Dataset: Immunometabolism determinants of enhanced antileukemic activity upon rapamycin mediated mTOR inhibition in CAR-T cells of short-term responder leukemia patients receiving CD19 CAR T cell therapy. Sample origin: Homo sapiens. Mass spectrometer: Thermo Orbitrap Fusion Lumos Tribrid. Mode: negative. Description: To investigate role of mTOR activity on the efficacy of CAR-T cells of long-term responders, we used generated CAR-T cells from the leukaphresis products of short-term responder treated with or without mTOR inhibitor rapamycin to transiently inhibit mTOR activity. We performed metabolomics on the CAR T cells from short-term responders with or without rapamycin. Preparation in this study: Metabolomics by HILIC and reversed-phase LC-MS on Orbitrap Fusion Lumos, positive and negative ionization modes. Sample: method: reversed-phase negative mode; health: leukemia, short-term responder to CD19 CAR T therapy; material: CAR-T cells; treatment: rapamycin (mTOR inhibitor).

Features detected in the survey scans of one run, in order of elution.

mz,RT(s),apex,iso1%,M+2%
605.005,892,1.8e5,-,-
465.055,892,1.8e5,-,-
425.328,892,4.1e5,-,-
715.039,892,2.0e5,-,-
266.151,893,1.4e5,-,-
391.197,893,1.9e5,-,-
767.543,894,4.9e5,-,-
697.047,894,1.9e5,-,-
518.989,894,1.8e5,-,-
223.028,896,6.9e5,-,-
669.018,896,2.9e5,-,-
725.042,896,2.2e5,-,-
503.034,896,1.9e5,-,-
253.010,896,1.9e5,-,-
299.150,896,1.8e5,-,-
560.998,896,1.5e5,-,-
239.060,896,3.9e5,-,-
297.047,896,2.6e5,-,-
571.002,896,1.9e5,-,-
831.595,897,2.6e5,-,-
200.998,897,1.7e5,-,-
155.071,897,1.6e5,-,-
747.044,897,1.6e5,-,-
572.998,898,2.0e5,-,-
451.343,898,1.7e5,-,-
525.056,898,1.7e5,-,-
383.280,898,1.6e5,-,-
317.023,898,1.5e5,-,-
341.270,899,1.9e5,-,-
589.012,899,1.3e5,-,-
397.332,900,3.7e5,-,-
575.035,900,2.1e5,-,-
716.524,901,1.6e5,-,-
769.557,901,1.6e5,-,-
637.011,901,2.0e5,-,-
367.198,902,3.1e5,-,-
711.027,902,2.2e5,-,-
844.569,902,2.0e5,-,-
345.156,902,2.0e5,-,-
647.052,902,1.9e5,-,-
